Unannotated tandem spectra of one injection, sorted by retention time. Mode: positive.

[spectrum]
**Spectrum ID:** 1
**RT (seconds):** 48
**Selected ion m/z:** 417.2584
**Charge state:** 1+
417.2585 <19.24>
401.2281 <100.00>
400.3099 <22.66>
399.4561 <5.52>
383.1764 <27.64>
382.1746 <4.20>
373.2664 <9.42>
358.2498 <5.03>
355.2173 <6.34>
341.2266 <18.70>
288.2262 <5.86>
157.0793 <11.44>
141.0794 <4.66>
123.0897 <6.79>
113.0466 <6.67>
111.0552 <4.48>
99.0751 <12.34>
97.1040 <6.97>

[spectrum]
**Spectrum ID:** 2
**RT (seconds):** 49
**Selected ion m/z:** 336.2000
319.2056 <55.86>
318.2617 <100.00>
301.2301 <9.21>
300.3094 <9.56>
290.3120 <5.30>
285.2374 <11.68>
278.2129 <10.75>
276.1559 <13.21>
273.0263 <7.23>
248.2216 <11.32>
164.1607 <5.73>
141.0541 <7.32>
131.0835 <6.74>
123.1348 <13.26>
115.1370 <8.50>
113.0615 <7.74>
109.1422 <7.64>
101.0892 <8.93>

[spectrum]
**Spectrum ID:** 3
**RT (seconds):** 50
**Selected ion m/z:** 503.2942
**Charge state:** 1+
494.9474 <11.75>
486.4159 <71.40>
485.3256 <100.00>
484.6789 <13.45>
468.3741 <13.83>
459.3497 <14.26>
457.5092 <13.09>
445.3985 <21.52>
443.3076 <24.41>
415.1993 <16.80>
405.1265 <27.44>
383.2156 <15.26>
373.3222 <18.76>
313.2501 <14.58>
311.3335 <10.43>
280.3333 <15.96>
264.3034 <15.25>
255.1919 <10.55>

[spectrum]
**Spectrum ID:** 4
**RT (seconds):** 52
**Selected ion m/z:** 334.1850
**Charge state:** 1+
317.1571 <100.00>
316.1291 <31.47>
299.1829 <18.33>
298.1002 <8.86>
271.2743 <8.64>
171.0310 <20.01>
169.0011 <20.46>
167.0510 <18.02>
157.0893 <22.39>
153.1247 <8.05>
148.9926 <11.23>
123.1351 <8.08>
115.1386 <17.87>
112.9889 <15.91>
111.1069 <14.10>
109.1199 <13.05>
101.0773 <25.02>
99.0469 <14.84>

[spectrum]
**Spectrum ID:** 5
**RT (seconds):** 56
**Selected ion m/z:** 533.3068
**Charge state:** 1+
524.9869 <85.06>
521.8554 <16.09>
516.3967 <70.54>
515.3781 <100.00>
514.7170 <19.66>
498.3559 <29.64>
487.4170 <14.20>
475.2516 <28.02>
473.1929 <22.29>
457.4113 <20.28>
445.3391 <19.39>
435.1547 <27.87>
433.2867 <12.99>
413.4157 <23.78>
403.4006 <33.33>
343.2573 <17.01>
329.2282 <13.46>
327.1124 <11.47>

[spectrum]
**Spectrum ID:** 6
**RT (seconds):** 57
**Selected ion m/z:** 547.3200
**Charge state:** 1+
530.3459 <68.94>
529.3896 <100.00>
528.5497 <32.44>
512.3286 <47.69>
511.5447 <11.93>
503.0788 <17.52>
501.3928 <15.15>
489.2715 <32.27>
487.2012 <39.37>
471.3522 <15.19>
459.2252 <14.06>
449.1330 <20.56>
427.2827 <16.84>
417.1877 <55.83>
416.3312 <10.99>
357.2918 <10.84>
302.3097 <11.06>
123.0641 <13.92>

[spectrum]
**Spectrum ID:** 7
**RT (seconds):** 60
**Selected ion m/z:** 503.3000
503.3000 <100.00>
373.8135 <13.78>
307.1704 <12.51>
280.2642 <24.06>
265.2715 <23.18>
264.2687 <52.99>
255.1217 <20.05>
223.0739 <15.39>
197.0788 <14.54>
195.0993 <15.17>
181.0835 <23.22>
164.9248 <11.75>
133.0853 <28.12>
123.0795 <24.96>
123.0410 <21.80>
115.0743 <11.88>
99.0434 <19.25>
97.0642 <22.18>

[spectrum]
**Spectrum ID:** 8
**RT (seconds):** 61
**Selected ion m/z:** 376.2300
359.2160 <100.00>
341.1826 <33.30>
331.2414 <5.49>
316.2030 <5.83>
301.1579 <6.11>
299.2587 <9.56>
171.1889 <7.25>
169.1660 <9.28>
157.0674 <58.20>
141.1662 <5.76>
125.1293 <4.80>
123.1221 <10.05>
115.1077 <5.99>
113.1019 <12.05>
111.0645 <8.42>
101.0974 <5.32>
99.0671 <40.09>
97.0858 <13.45>

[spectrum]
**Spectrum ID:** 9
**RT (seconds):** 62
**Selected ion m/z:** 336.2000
319.2477 <34.50>
318.2162 <100.00>
301.3262 <10.17>
300.2617 <16.05>
294.3145 <6.06>
278.2382 <6.80>
276.2995 <8.94>
274.2677 <7.58>
206.1953 <10.31>
164.1783 <5.57>
159.1292 <6.79>
157.1097 <8.16>
141.1626 <6.01>
131.0756 <6.21>
123.1451 <10.55>
113.1247 <6.23>
99.1015 <9.05>
97.0790 <10.36>

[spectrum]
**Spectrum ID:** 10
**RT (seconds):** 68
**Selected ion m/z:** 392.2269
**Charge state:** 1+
375.1844 <100.00>
374.2386 <57.52>
373.3144 <7.79>
357.2581 <37.99>
356.4397 <8.00>
346.2953 <10.85>
341.2218 <8.97>
329.2648 <18.33>
280.2795 <9.72>
169.2010 <7.95>
157.1628 <22.58>
149.0348 <8.75>
127.0251 <13.16>
123.0736 <12.52>
115.0515 <10.71>
113.0487 <23.33>
98.9918 <28.54>
97.0630 <21.36>

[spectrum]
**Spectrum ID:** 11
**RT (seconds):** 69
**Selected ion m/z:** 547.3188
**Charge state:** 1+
547.3216 <100.00>
530.3237 <52.05>
529.4881 <94.43>
528.7402 <62.40>
512.3365 <29.13>
511.4310 <14.50>
503.3424 <15.99>
489.3332 <13.49>
487.3467 <21.96>
473.4003 <21.22>
471.4028 <11.60>
459.2882 <23.75>
449.1091 <21.61>
447.0314 <10.30>
427.1859 <23.03>
417.2585 <49.27>
415.1772 <10.32>
309.2471 <10.43>

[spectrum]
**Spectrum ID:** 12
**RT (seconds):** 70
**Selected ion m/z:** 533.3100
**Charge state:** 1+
524.8627 <64.31>
521.8354 <11.58>
516.4324 <59.28>
515.3745 <100.00>
514.6895 <18.35>
498.4124 <30.27>
497.3308 <13.18>
475.3290 <23.41>
473.2970 <34.89>
459.3028 <17.21>
457.4402 <12.49>
445.3152 <13.57>
435.1412 <13.67>
419.2854 <14.77>
413.2890 <15.48>
403.3131 <31.93>
343.2982 <15.30>
255.2932 <17.72>

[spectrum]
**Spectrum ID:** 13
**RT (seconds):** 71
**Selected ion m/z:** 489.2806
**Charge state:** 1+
480.8001 <61.63>
472.2221 <74.25>
471.3056 <100.00>
470.6923 <21.69>
454.3547 <31.18>
453.3690 <12.11>
445.3039 <30.03>
444.3832 <10.43>
443.3915 <11.56>
431.3161 <20.99>
429.1648 <20.45>
426.3101 <15.97>
412.2824 <14.33>
391.2011 <16.77>
369.2233 <23.14>
359.2798 <12.11>
329.2518 <12.91>
123.1088 <12.20>

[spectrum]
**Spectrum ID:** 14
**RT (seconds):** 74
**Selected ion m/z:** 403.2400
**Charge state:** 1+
386.1714 <95.65>
385.3083 <100.00>
384.4133 <18.90>
368.3128 <13.27>
367.2809 <18.55>
358.2955 <11.33>
357.3030 <20.46>
345.2222 <12.49>
343.1674 <25.17>
340.2847 <9.48>
329.1374 <24.54>
326.3200 <16.53>
305.2356 <11.90>
283.3072 <36.96>
273.2243 <9.39>
271.1917 <17.68>
211.1335 <10.98>
197.1119 <9.78>

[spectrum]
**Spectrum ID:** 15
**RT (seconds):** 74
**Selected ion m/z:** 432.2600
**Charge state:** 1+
415.8866 <3.72>
415.2523 <100.00>
397.1593 <14.03>
387.2974 <4.64>
381.2928 <4.62>
379.3373 <2.65>
369.3577 <3.31>
355.2381 <6.76>
302.3131 <6.82>
227.1288 <2.75>
181.0536 <2.45>
171.0967 <4.05>
157.0988 <4.68>
127.0262 <3.79>
123.1414 <5.31>
113.1182 <3.17>
111.1168 <4.38>
99.1330 <5.27>

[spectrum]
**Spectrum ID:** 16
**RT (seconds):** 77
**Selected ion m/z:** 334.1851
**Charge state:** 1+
317.2189 <100.00>
316.2000 <71.83>
299.1804 <30.74>
298.0524 <14.72>
288.2898 <16.97>
274.2787 <13.17>
215.0345 <14.05>
169.0690 <38.21>
157.0792 <22.28>
149.1564 <26.81>
141.0601 <12.56>
123.1156 <18.29>
115.1215 <24.51>
113.0775 <32.57>
109.0750 <19.49>
101.1155 <41.11>
99.1122 <36.33>
97.0422 <37.48>

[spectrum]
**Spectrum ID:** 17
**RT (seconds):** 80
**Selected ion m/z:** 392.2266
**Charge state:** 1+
375.2036 <100.00>
374.3393 <56.48>
373.3273 <17.34>
357.3269 <34.72>
356.2429 <12.43>
341.3057 <14.28>
332.3267 <12.34>
329.2645 <20.52>
262.1895 <8.57>
169.0982 <10.41>
157.0642 <26.11>
127.1209 <9.92>
123.1442 <12.24>
115.1225 <15.00>
113.1550 <16.93>
111.1425 <14.52>
109.1363 <11.04>
99.0819 <25.66>

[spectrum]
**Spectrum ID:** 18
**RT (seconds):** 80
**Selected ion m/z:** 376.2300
359.1888 <100.00>
341.1624 <49.41>
331.2873 <6.34>
313.2587 <6.92>
301.0750 <5.28>
299.1310 <12.62>
169.1477 <10.25>
157.0226 <56.40>
141.0270 <7.17>
127.0846 <4.89>
125.0477 <5.15>
123.0983 <9.61>
115.1454 <8.84>
113.1007 <9.46>
111.0357 <8.25>
101.1138 <6.17>
99.0400 <42.04>
97.0944 <11.83>

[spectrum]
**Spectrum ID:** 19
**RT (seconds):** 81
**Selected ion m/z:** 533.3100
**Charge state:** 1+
524.8546 <65.39>
521.9537 <12.75>
516.3102 <71.53>
515.3645 <100.00>
514.4109 <17.81>
498.3048 <31.04>
497.4921 <13.95>
489.3951 <14.21>
475.3191 <19.12>
473.1432 <28.63>
459.2021 <11.99>
457.2926 <15.69>
445.2532 <15.08>
435.3185 <15.35>
413.2746 <15.86>
403.2577 <32.50>
343.2640 <13.91>
273.1489 <15.50>

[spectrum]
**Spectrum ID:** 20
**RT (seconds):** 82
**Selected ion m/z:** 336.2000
319.2680 <62.84>
318.2402 <100.00>
301.2690 <10.01>
300.2680 <12.54>
294.1628 <7.78>
291.2390 <9.36>
290.2942 <7.59>
285.1804 <9.39>
278.2038 <12.59>
276.2466 <9.42>
248.2391 <11.99>
222.2209 <20.04>
196.1472 <7.30>
131.0775 <9.06>
123.1597 <14.81>
115.1453 <11.95>
113.1160 <9.29>
99.0988 <11.80>

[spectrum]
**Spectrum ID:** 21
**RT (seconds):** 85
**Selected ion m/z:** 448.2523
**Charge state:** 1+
431.2204 <100.00>
430.4610 <40.77>
413.1900 <41.87>
403.1934 <11.11>
385.2576 <14.47>
371.3001 <13.07>
318.1919 <30.79>
204.1641 <8.98>
169.1215 <32.84>
157.1113 <13.71>
141.0836 <13.62>
123.0504 <17.92>
115.1147 <18.97>
112.9863 <14.95>
109.1032 <14.04>
101.0146 <10.03>
99.0122 <15.70>
97.1341 <12.87>

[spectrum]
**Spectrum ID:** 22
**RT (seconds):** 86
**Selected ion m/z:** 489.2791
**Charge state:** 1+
480.8576 <85.58>
472.2676 <70.66>
471.3047 <100.00>
470.4164 <12.42>
454.4104 <20.42>
453.3741 <11.19>
443.3708 <13.22>
431.3558 <20.57>
429.3533 <15.67>
427.1617 <11.97>
426.4475 <9.24>
412.3494 <9.94>
401.2988 <12.47>
369.2469 <11.86>
359.2955 <18.89>
285.0273 <10.45>
283.1718 <11.19>
169.2015 <11.30>

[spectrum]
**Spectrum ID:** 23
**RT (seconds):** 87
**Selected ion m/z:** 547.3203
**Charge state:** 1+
530.2983 <83.62>
529.4822 <100.00>
528.7853 <58.75>
512.3223 <27.15>
511.4137 <18.67>
503.4204 <13.12>
501.4271 <12.01>
489.3200 <19.52>
487.3744 <24.97>
473.3051 <12.74>
471.4354 <13.32>
459.3673 <16.63>
449.0818 <29.94>
427.2194 <17.09>
417.3338 <39.66>
359.2751 <11.26>
329.2399 <11.48>
271.1783 <12.32>

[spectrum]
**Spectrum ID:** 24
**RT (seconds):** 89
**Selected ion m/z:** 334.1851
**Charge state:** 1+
317.1913 <100.00>
316.2830 <36.89>
306.2786 <11.57>
299.2732 <19.84>
271.1329 <7.07>
204.1634 <6.99>
171.2076 <26.81>
169.1276 <20.04>
167.1741 <14.82>
157.1517 <15.59>
149.1448 <19.68>
141.0805 <6.81>
123.0269 <13.04>
113.0505 <17.02>
111.1485 <11.92>
109.1133 <12.31>
101.0915 <28.34>
97.0392 <33.33>

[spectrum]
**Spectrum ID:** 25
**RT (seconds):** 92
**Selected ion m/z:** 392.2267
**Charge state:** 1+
392.2259 <25.71>
375.1742 <100.00>
374.2467 <55.61>
373.2488 <13.23>
357.1719 <30.93>
341.1947 <11.30>
334.3052 <9.38>
329.2780 <10.42>
262.2046 <9.10>
169.1135 <9.09>
157.0125 <24.68>
127.0155 <9.87>
123.0569 <11.13>
115.0460 <11.35>
113.0459 <23.79>
101.1096 <8.50>
99.1185 <27.93>
97.1016 <14.90>

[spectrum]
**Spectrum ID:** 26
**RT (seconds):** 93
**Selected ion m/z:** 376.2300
359.2163 <100.00>
357.2635 <6.66>
341.2216 <33.81>
331.2846 <5.98>
316.2027 <4.12>
313.1468 <7.14>
299.1122 <9.87>
228.9892 <4.00>
169.1074 <7.38>
157.0687 <57.71>
141.1100 <5.66>
123.0999 <6.25>
115.0734 <6.63>
113.0299 <7.34>
111.0628 <7.35>
109.0459 <4.87>
99.0486 <37.62>
97.1104 <13.13>

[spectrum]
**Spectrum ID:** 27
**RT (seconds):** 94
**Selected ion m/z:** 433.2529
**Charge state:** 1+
417.2339 <100.00>
416.3867 <48.17>
415.4026 <20.32>
399.2133 <40.41>
398.3675 <10.56>
383.1577 <12.93>
371.2977 <12.96>
357.2151 <10.16>
304.2315 <13.26>
171.0451 <9.86>
169.1424 <13.39>
157.1562 <26.90>
141.0704 <10.69>
127.1132 <10.86>
123.1497 <18.19>
113.0163 <15.11>
111.1494 <9.80>
97.0446 <15.86>

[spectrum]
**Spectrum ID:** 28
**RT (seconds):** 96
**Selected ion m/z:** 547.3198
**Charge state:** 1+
538.8619 <11.09>
530.3710 <68.73>
529.5181 <100.00>
528.6213 <46.38>
512.4399 <44.90>
511.4386 <13.11>
501.4730 <10.50>
489.3450 <27.24>
487.4292 <25.01>
471.4985 <18.28>
470.3740 <8.96>
459.3557 <21.44>
449.0313 <18.25>
417.3551 <70.03>
401.2979 <8.94>
374.1423 <8.92>
373.2501 <11.06>
343.3046 <9.70>

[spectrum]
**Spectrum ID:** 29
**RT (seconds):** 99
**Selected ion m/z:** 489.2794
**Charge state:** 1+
480.8391 <72.95>
477.7963 <10.20>
472.2478 <71.78>
471.1853 <100.00>
454.3203 <28.86>
453.4996 <10.96>
445.2354 <10.68>
444.3006 <8.08>
443.3833 <14.47>
431.2946 <13.95>
429.4368 <15.69>
401.3336 <11.52>
391.1052 <10.62>
369.2571 <19.79>
359.2715 <19.15>
299.1887 <8.84>
255.2020 <7.94>
123.1326 <9.27>

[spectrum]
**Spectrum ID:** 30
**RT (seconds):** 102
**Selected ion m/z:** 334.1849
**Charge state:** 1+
317.1656 <100.00>
316.2293 <36.94>
299.2040 <12.14>
271.2382 <8.69>
215.2140 <12.76>
171.1805 <26.25>
169.1176 <21.52>
167.1903 <9.73>
157.0951 <21.68>
149.1386 <12.16>
141.1544 <9.43>
123.0933 <13.72>
115.0608 <22.36>
113.1327 <27.95>
111.0789 <10.38>
109.1143 <8.81>
99.1174 <24.99>
95.1148 <13.15>

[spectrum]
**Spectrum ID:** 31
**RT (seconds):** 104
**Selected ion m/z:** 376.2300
359.1901 <100.00>
358.3420 <22.06>
341.1830 <38.84>
331.1707 <5.47>
313.1990 <8.22>
301.1576 <4.43>
299.0680 <8.95>
246.2468 <5.41>
171.1870 <4.59>
169.0866 <6.57>
157.0377 <47.71>
127.0726 <4.55>
123.1459 <5.58>
115.1059 <8.59>
113.0564 <8.42>
111.1054 <5.44>
99.0203 <29.83>
97.0658 <13.17>

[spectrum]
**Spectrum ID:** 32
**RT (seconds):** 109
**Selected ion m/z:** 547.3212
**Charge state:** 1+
530.3393 <71.32>
529.4695 <100.00>
528.7816 <56.01>
512.4354 <48.88>
511.4391 <13.22>
503.3543 <13.09>
501.3975 <14.16>
489.2471 <22.71>
487.2746 <36.70>
471.3733 <12.62>
449.1819 <28.08>
447.3421 <13.27>
427.1671 <21.56>
417.2411 <59.50>
360.9747 <12.98>
357.3341 <17.74>
341.1770 <14.52>
333.2128 <13.42>

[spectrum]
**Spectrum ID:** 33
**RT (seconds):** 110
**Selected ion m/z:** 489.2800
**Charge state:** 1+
480.9225 <65.23>
477.8386 <13.96>
472.2740 <75.88>
471.2209 <100.00>
454.2955 <16.11>
453.3303 <11.74>
445.3805 <8.75>
443.2212 <15.25>
431.3997 <11.65>
429.2699 <15.23>
426.3677 <11.00>
413.3250 <8.97>
412.3434 <8.62>
401.2043 <18.90>
389.4181 <8.01>
369.2547 <14.27>
359.2046 <20.31>
345.2231 <9.77>

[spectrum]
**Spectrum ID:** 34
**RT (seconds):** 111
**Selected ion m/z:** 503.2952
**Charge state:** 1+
486.2729 <94.24>
485.2272 <100.00>
468.2615 <19.59>
467.5685 <12.56>
459.2190 <15.40>
457.3351 <12.11>
445.3903 <19.87>
443.3080 <29.92>
440.3608 <10.57>
429.3243 <10.39>
415.2585 <17.07>
405.1219 <29.55>
383.2978 <17.47>
373.3296 <24.00>
371.1996 <13.57>
265.3264 <13.22>
255.2437 <11.32>
197.1593 <10.53>

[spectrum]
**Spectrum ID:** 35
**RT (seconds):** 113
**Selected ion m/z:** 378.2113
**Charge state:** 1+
361.1765 <100.00>
360.2630 <91.89>
359.2985 <18.98>
343.2526 <32.01>
332.3531 <22.88>
318.2285 <22.32>
315.2643 <18.99>
248.1501 <48.54>
157.1479 <45.52>
141.0880 <32.41>
137.1267 <15.21>
125.1377 <14.41>
123.1314 <45.30>
115.0153 <59.60>
113.0784 <41.19>
111.0982 <26.55>
99.0608 <87.13>
97.0494 <58.66>

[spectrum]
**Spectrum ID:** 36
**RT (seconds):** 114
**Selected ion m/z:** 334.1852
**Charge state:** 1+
317.1338 <100.00>
316.3345 <52.39>
299.1349 <22.14>
257.0944 <19.30>
215.0640 <7.81>
204.0990 <8.26>
171.1601 <20.00>
169.1208 <35.16>
167.0831 <15.42>
157.1565 <12.82>
149.1196 <14.34>
123.0930 <8.19>
115.0571 <20.59>
113.0440 <17.60>
111.1392 <8.47>
108.9976 <14.73>
101.0661 <34.96>
99.0747 <19.67>

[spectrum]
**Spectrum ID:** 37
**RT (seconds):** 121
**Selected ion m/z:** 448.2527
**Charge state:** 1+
431.2091 <100.00>
430.3314 <31.25>
413.2987 <38.75>
385.1383 <16.44>
371.2557 <10.84>
318.2040 <43.63>
204.2048 <14.27>
169.0527 <33.94>
157.0930 <20.40>
155.1265 <9.82>
137.0553 <9.78>
123.1180 <15.33>
115.0487 <18.49>
113.0917 <16.56>
111.1036 <11.71>
109.0662 <14.38>
99.0717 <19.18>
97.0727 <16.05>

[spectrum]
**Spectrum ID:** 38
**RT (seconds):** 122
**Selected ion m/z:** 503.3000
494.7199 <24.22>
486.3303 <81.53>
485.4292 <100.00>
484.7773 <28.22>
468.4198 <23.09>
467.4904 <12.75>
458.7585 <8.87>
457.3651 <12.47>
445.4102 <16.07>
443.4336 <22.56>
429.2164 <7.98>
415.2065 <19.69>
405.1542 <20.18>
383.2798 <8.82>
373.2472 <17.89>
286.2574 <9.27>
281.1724 <8.26>
123.1539 <8.41>

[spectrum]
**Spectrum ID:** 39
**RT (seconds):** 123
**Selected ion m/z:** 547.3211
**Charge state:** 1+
547.3230 <100.00>
538.6765 <24.48>
530.2893 <71.19>
529.4111 <91.36>
528.7045 <44.63>
512.3043 <42.38>
511.0748 <12.79>
503.3075 <16.83>
501.2733 <12.62>
489.1835 <22.79>
487.1484 <27.69>
484.3047 <14.05>
471.4170 <16.49>
459.2792 <24.69>
449.1962 <27.81>
427.1718 <12.26>
417.2422 <44.92>
362.1866 <11.68>

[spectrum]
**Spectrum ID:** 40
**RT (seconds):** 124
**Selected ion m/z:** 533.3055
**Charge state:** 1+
524.8322 <72.82>
516.2760 <54.52>
515.3572 <100.00>
514.2969 <16.21>
498.2988 <27.66>
489.3089 <12.01>
475.3533 <28.16>
473.2084 <27.29>
459.2461 <14.81>
445.2702 <22.81>
435.1034 <17.91>
413.3148 <11.01>
403.2715 <37.69>
385.2445 <11.88>
347.2283 <10.98>
343.2672 <15.89>
287.1200 <10.82>
255.1230 <12.58>

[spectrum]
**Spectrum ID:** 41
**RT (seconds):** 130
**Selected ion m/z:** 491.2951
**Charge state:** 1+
475.2726 <100.00>
474.5287 <98.34>
473.7362 <21.94>
457.3738 <39.92>
456.5111 <12.65>
439.3997 <9.45>
432.4153 <26.76>
429.2877 <14.87>
415.3613 <12.98>
362.2491 <39.14>
345.2319 <10.87>
248.2152 <11.88>
157.1159 <17.33>
127.1392 <10.50>
125.0805 <10.85>
123.0874 <19.78>
113.1537 <15.88>
111.1217 <13.45>

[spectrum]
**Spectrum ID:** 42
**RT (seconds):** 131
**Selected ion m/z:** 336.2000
319.1919 <44.38>
318.1959 <100.00>
301.2999 <7.28>
300.3390 <14.89>
294.2311 <5.19>
292.3031 <5.40>
290.2550 <6.23>
278.2997 <6.18>
276.2438 <10.66>
262.2827 <5.22>
251.2404 <4.13>
248.3052 <7.92>
179.1122 <5.08>
157.0724 <5.25>
131.1434 <5.15>
123.0573 <9.13>
111.1406 <5.03>
99.1305 <7.76>

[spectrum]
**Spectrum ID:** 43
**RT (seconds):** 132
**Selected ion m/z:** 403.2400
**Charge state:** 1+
394.4484 <6.59>
386.2549 <100.00>
385.3459 <77.59>
384.3497 <12.49>
368.2126 <10.91>
367.3332 <7.17>
359.3302 <8.73>
358.2970 <6.52>
357.3616 <11.63>
345.3087 <7.18>
343.2003 <10.19>
329.2892 <11.57>
326.2992 <7.56>
284.2881 <7.84>
283.2317 <13.10>
273.1396 <4.68>
202.1741 <12.76>
123.0676 <5.77>

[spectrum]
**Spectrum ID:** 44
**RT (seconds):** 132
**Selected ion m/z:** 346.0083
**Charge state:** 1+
346.0089 <4.92>
302.0190 <51.07>
258.0292 <100.00>
243.0059 <24.63>
230.0342 <4.82>
229.9980 <9.02>
217.0267 <5.14>
214.0397 <13.65>
212.0239 <14.53>
199.0161 <10.03>
186.0447 <11.58>
186.0083 <6.85>
183.9928 <3.43>
172.0293 <3.24>
168.0342 <6.50>
158.0133 <3.23>
140.0028 <2.45>
112.0992 <39.28>

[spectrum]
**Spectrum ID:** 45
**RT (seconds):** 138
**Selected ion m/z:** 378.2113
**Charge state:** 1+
370.2583 <9.89>
369.4025 <75.35>
361.2578 <100.00>
360.3176 <65.03>
343.1991 <27.75>
334.2687 <9.92>
333.2406 <14.21>
332.2307 <9.51>
315.2407 <20.14>
248.2223 <13.08>
157.1237 <30.30>
141.0869 <14.47>
123.0663 <10.87>
115.1326 <15.78>
113.1344 <26.99>
111.1191 <10.12>
101.0838 <13.55>
99.0572 <39.79>

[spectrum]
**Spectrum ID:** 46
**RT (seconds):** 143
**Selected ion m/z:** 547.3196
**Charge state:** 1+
538.5751 <33.20>
530.2989 <47.44>
529.4257 <100.00>
528.6914 <24.06>
512.3938 <15.47>
511.2958 <13.22>
503.3772 <30.08>
487.4154 <12.26>
485.3993 <10.62>
459.2339 <28.22>
417.3527 <13.75>
397.1819 <11.83>
353.3186 <13.76>
309.1910 <17.16>
265.1646 <17.92>
221.0907 <15.34>
177.1036 <23.67>
133.0856 <24.66>

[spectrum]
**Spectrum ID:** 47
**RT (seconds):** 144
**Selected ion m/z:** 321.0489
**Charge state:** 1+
304.2400 <1.71>
303.1955 <17.31>
302.2418 <2.26>
293.3438 <1.10>
290.9888 <1.35>
285.2530 <2.56>
279.1649 <2.78>
275.2190 <2.62>
263.0476 <2.55>
261.1375 <2.65>
209.1813 <2.04>
195.0256 <100.00>
179.0583 <1.86>
165.0855 <4.65>
141.0594 <2.03>
123.0660 <1.24>

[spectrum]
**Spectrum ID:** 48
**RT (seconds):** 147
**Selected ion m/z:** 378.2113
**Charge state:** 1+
361.2288 <75.75>
360.3514 <100.00>
359.3559 <19.91>
346.0620 <19.39>
343.3540 <28.46>
318.3707 <17.89>
248.1841 <63.06>
247.2308 <17.91>
157.2014 <57.85>
142.1325 <16.86>
141.1072 <49.40>
139.1432 <20.50>
131.1126 <27.96>
115.1297 <47.07>
111.0858 <40.44>
101.1399 <39.41>
99.0979 <79.06>
85.1126 <16.72>

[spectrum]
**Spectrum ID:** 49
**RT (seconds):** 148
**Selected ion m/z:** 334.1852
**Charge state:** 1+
317.2364 <97.07>
316.2883 <100.00>
302.2494 <24.12>
299.2337 <17.18>
288.3285 <13.28>
171.0892 <44.63>
169.1622 <29.39>
167.1114 <19.82>
157.1553 <31.05>
155.1327 <11.71>
149.0862 <19.76>
115.1502 <24.72>
113.0876 <31.05>
111.0961 <15.05>
109.1483 <11.81>
101.1315 <32.57>
99.0585 <24.84>
97.1243 <47.02>

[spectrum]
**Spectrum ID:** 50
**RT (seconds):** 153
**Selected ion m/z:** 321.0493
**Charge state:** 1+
303.2270 <21.80>
291.1237 <1.07>
285.2212 <2.51>
279.1184 <1.37>
277.2032 <1.37>
275.1429 <3.27>
263.2467 <3.09>
261.1439 <4.15>
233.2656 <2.14>
223.1737 <1.19>
209.1337 <1.57>
207.1358 <1.06>
195.0667 <100.00>
179.1427 <1.72>
177.1600 <1.44>
165.0290 <4.73>
141.0753 <2.55>
123.0726 <1.06>

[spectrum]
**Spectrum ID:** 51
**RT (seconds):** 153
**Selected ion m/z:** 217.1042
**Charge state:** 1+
200.2018 <8.40>
194.1115 <12.05>
189.1756 <84.43>
185.1456 <13.87>
176.0307 <40.11>
173.2162 <88.17>
159.1530 <100.00>
158.1522 <59.48>
156.9585 <20.37>
155.1596 <66.98>
147.0872 <35.07>
139.0414 <26.48>
133.1729 <70.84>
121.1422 <57.32>
119.1620 <10.06>
111.1444 <29.77>
109.1308 <22.73>
107.1309 <16.73>

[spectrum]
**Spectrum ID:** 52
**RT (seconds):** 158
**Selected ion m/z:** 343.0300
325.2790 <40.58>
311.1815 <10.92>
301.0997 <11.88>
299.1749 <10.13>
283.1970 <20.45>
269.2185 <16.14>
261.0329 <100.00>
255.0985 <91.65>
243.0624 <27.38>
237.2917 <7.89>
213.1270 <12.68>
211.0356 <17.34>
197.1870 <12.27>
183.1110 <14.87>
181.1902 <13.77>
155.1482 <9.71>
137.0995 <8.88>
123.0411 <17.22>

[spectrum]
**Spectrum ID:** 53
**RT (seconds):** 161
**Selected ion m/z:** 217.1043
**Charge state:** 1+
203.1225 <2.27>
200.1467 <11.82>
199.2357 <78.76>
189.2331 <12.95>
185.2014 <1.85>
175.9232 <11.33>
175.1215 <11.26>
173.0705 <100.00>
163.1049 <2.92>
155.1899 <6.32>
105.0153 <3.85>
71.0635 <1.35>
63.0956 <1.89>

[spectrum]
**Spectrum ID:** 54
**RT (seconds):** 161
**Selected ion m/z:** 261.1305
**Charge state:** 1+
244.1501 <11.22>
243.1128 <100.00>
229.1812 <47.59>
228.0869 <11.60>
225.2289 <9.29>
217.2001 <18.82>
215.1789 <25.74>
203.1739 <18.68>
202.2252 <17.11>
184.1943 <12.24>
183.1620 <44.02>
178.9805 <31.67>
161.1267 <28.31>
159.2009 <11.58>
147.0932 <29.01>
117.1473 <22.86>
105.0388 <18.37>
103.1004 <18.45>

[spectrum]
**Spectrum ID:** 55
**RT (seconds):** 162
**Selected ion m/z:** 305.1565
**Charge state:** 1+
288.1790 <10.49>
287.1562 <100.00>
273.1539 <31.65>
269.2059 <11.30>
261.1020 <16.27>
259.2074 <18.05>
247.0978 <16.19>
245.0613 <46.77>
243.2068 <8.83>
233.1862 <8.74>
223.0854 <17.26>
217.2304 <10.15>
215.1510 <13.25>
205.1539 <13.91>
193.1832 <9.56>
191.0997 <27.88>
175.0596 <11.46>
132.9852 <11.42>

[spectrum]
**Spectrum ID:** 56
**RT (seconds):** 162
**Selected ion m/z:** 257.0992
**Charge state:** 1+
243.1330 <6.08>
240.1522 <8.35>
239.1232 <100.00>
238.1247 <16.00>
225.1741 <14.80>
221.2441 <8.30>
215.1252 <10.85>
213.1202 <17.51>
211.1508 <30.24>
199.1016 <7.74>
198.1615 <7.36>
197.1446 <15.91>
183.1756 <13.59>
181.1394 <8.91>
175.0036 <84.16>
169.1406 <17.24>
167.0743 <6.48>
159.0736 <25.16>

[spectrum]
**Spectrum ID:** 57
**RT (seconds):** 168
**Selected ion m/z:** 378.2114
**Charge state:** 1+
361.1378 <100.00>
359.9955 <82.40>
343.2243 <24.77>
334.2555 <13.42>
319.2537 <11.97>
318.2488 <22.96>
315.1633 <17.27>
296.1600 <17.19>
289.3339 <26.53>
248.1642 <41.61>
157.1212 <22.42>
123.1019 <24.17>
115.0602 <26.50>
113.1108 <21.45>
111.1116 <14.83>
101.1205 <15.65>
99.0157 <32.73>
97.0856 <36.01>

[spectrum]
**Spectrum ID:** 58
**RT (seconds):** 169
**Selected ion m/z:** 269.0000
252.2091 <4.81>
251.1628 <32.86>
237.1564 <4.28>
233.1900 <6.32>
223.2002 <3.64>
211.1368 <4.63>
210.0867 <3.14>
209.0992 <7.95>
195.1198 <3.36>
193.2043 <3.21>
187.0390 <100.00>
181.1243 <19.01>
169.0810 <4.94>
165.0591 <2.19>
155.1378 <3.18>
137.1721 <3.27>
123.0372 <10.13>
105.0022 <3.32>

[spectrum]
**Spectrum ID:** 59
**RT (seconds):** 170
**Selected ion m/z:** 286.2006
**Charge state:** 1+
269.1163 <11.32>
268.2124 <6.40>
240.2933 <1.09>
227.0947 <100.00>
198.1327 <1.45>
197.2007 <1.36>
144.1693 <1.09>
143.1189 <1.24>
125.0490 <3.54>
97.1254 <2.76>
85.0553 <18.81>
59.9783 <2.01>

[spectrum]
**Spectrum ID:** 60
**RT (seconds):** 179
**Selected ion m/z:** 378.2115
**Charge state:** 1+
361.1985 <81.72>
360.2676 <100.00>
343.0800 <33.48>
332.2763 <13.09>
318.1304 <13.30>
311.1862 <13.22>
248.1308 <29.27>
159.1288 <16.82>
157.0750 <50.14>
141.0588 <28.85>
123.1372 <26.98>
115.0744 <55.11>
113.1301 <24.91>
111.0946 <30.98>
109.0864 <13.14>
101.0792 <23.41>
99.0787 <71.84>
97.0983 <64.89>

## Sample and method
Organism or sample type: Homo sapiens
Mass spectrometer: LTQ Velos ETD
Method: LC-MS/MS lipidomics, positive mode
Material: blood plasma
Project: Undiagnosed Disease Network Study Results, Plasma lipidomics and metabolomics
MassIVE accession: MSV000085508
